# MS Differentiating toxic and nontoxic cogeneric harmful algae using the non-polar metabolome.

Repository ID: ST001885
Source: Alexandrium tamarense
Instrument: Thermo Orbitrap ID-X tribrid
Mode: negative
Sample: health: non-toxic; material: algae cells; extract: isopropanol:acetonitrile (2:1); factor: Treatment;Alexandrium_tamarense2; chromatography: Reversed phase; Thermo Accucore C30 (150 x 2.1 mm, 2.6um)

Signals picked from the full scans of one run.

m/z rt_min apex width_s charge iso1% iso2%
1323.942 4.57 1.5e5 5 1 94 44
762.566 4.57 1.2e5 5 1 45 -
863.662 4.57 1.1e5 5 - - -
682.526 4.57 1.0e5 6 - - -
941.617 4.57 3.2e5 7 - - -
555.441 4.57 2.1e5 7 1 44 -
663.484 4.57 1.3e5 6 1 43 -
1123.731 4.57 1.2e5 5 1 103 -
793.514 4.58 4.2e5 2 - - -
765.483 4.58 3.3e5 3 - - -
788.545 4.58 2.9e5 5 1 50 -
813.480 4.58 2.7e5 3 - - -
625.483 4.58 1.1e5 2 - - -
566.478 4.59 3.5e5 4 1 40 -
681.542 4.59 3.0e5 4 1 30 -
1501.138 4.59 1.6e5 3 1 102 -
1601.170 4.59 1.3e5 2 1 71 -
800.589 4.60 4.5e5 4 1 41 16
576.499 4.60 3.5e5 4 1 35 -
683.489 4.60 1.7e5 4 1 41 -
927.636 4.60 1.0e5 3 - - -
707.558 4.61 4.5e5 9 - - -
780.599 4.61 4.3e5 4 1 50 14
612.476 4.61 3.7e5 4 1 30 -
690.493 4.61 3.5e5 4 1 49 -
774.573 4.61 3.5e5 5 1 49 -
1502.087 4.61 2.5e5 3 1 58 32
818.555 4.61 2.4e5 4 1 41 -
705.531 4.61 1.9e5 4 - - -
790.532 4.61 1.8e5 4 - - -
830.563 4.61 1.4e5 2 - - -
509.458 4.61 1.3e5 20 - - -
887.520 4.62 3.0e5 4 1 51 -
736.483 4.62 2.6e5 4 1 35 -
909.517 4.62 1.5e5 4 1 54 -
1132.627 4.62 1.4e5 6 1 84 -
742.563 4.63 4.5e5 4 1 51 18
798.610 4.63 4.3e5 5 1 59 -
842.555 4.63 2.0e5 5 1 62 -
830.564 4.63 1.7e5 3 - - -
727.496 4.64 5.2e5 4 1 56 14
844.571 4.64 5.0e5 5 1 52 17
783.520 4.64 1.8e5 4 1 52 -
726.500 4.64 1.5e5 4 - - -
769.468 4.64 1.4e5 4 1 52 -
879.578 4.64 1.1e5 5 - - -
774.529 4.65 2.0e5 4 1 45 -
901.567 4.65 1.8e5 4 1 59 -
702.500 4.65 1.7e5 3 - - -
827.528 4.65 1.1e5 4 1 61 -
644.493 4.66 6.1e5 6 1 40 -
759.521 4.66 4.5e5 4 1 53 18
749.492 4.66 2.4e5 5 1 48 22
802.531 4.66 2.2e5 4 - - -
873.498 4.66 2.0e5 4 1 57 -
1135.349 4.66 1.6e5 5 1 41 -
823.550 4.66 1.2e5 4 - - -
943.652 4.66 1.2e5 6 1 67 -
977.652 4.66 1.1e5 3 1 73 -
708.561 4.67 1.8e5 9 - - -
987.657 4.67 1.3e5 11 1 67 -
713.500 4.67 1.1e5 6 1 40 -
849.573 4.67 1.1e5 6 - - -
780.509 4.68 2.5e5 5 1 45 -
702.508 4.68 2.2e5 6 1 46 -
734.519 4.68 1.6e5 6 1 61 -
656.502 4.69 1.3e5 4 - - -
1094.650 4.69 1.2e5 4 1 76 -
844.675 4.69 1.0e5 10 - - -
674.517 4.70 6.0e5 4 1 41 24
669.436 4.70 4.4e5 5 1 43 -
1214.025 4.70 2.8e5 4 1 100 51
677.515 4.70 2.7e5 4 1 51 -
760.504 4.70 2.4e5 5 1 57 -
751.694 4.70 2.1e5 5 1 50 -
1242.015 4.70 1.4e5 3 1 97 -
673.520 4.70 1.4e5 4 - - -
668.440 4.70 1.4e5 4 - - -
497.433 4.70 1.4e5 4 - - -
1656.164 4.70 1.3e5 3 1 122 -
784.496 4.70 1.2e5 5 1 67 -
733.574 4.71 3.6e5 6 1 74 -
1074.621 4.71 2.9e5 6 1 88 31
951.513 4.71 2.5e5 4 1 81 -
743.532 4.71 1.5e5 5 1 56 108
1039.566 4.71 1.4e5 6 1 77 -
1168.952 4.71 1.3e5 4 1 81 -
703.527 4.71 1.3e5 4 1 65 -
1123.879 4.71 1.1e5 3 1 79 49
1170.002 4.71 1.1e5 2 1 89 -
739.515 4.71 1.1e5 4 - - -
566.478 4.72 3.7e5 4 1 44 -
754.563 4.72 1.8e5 5 - - -
843.672 4.72 1.8e5 8 - - -
603.511 4.72 1.6e5 5 - - -
656.506 4.72 1.2e5 3 - - -
1110.965 4.72 1.2e5 3 1 87 -
682.518 4.72 1.1e5 3 - - -
961.642 4.72 1.0e5 18 - - -
1097.879 4.73 4.7e5 3 1 79 -
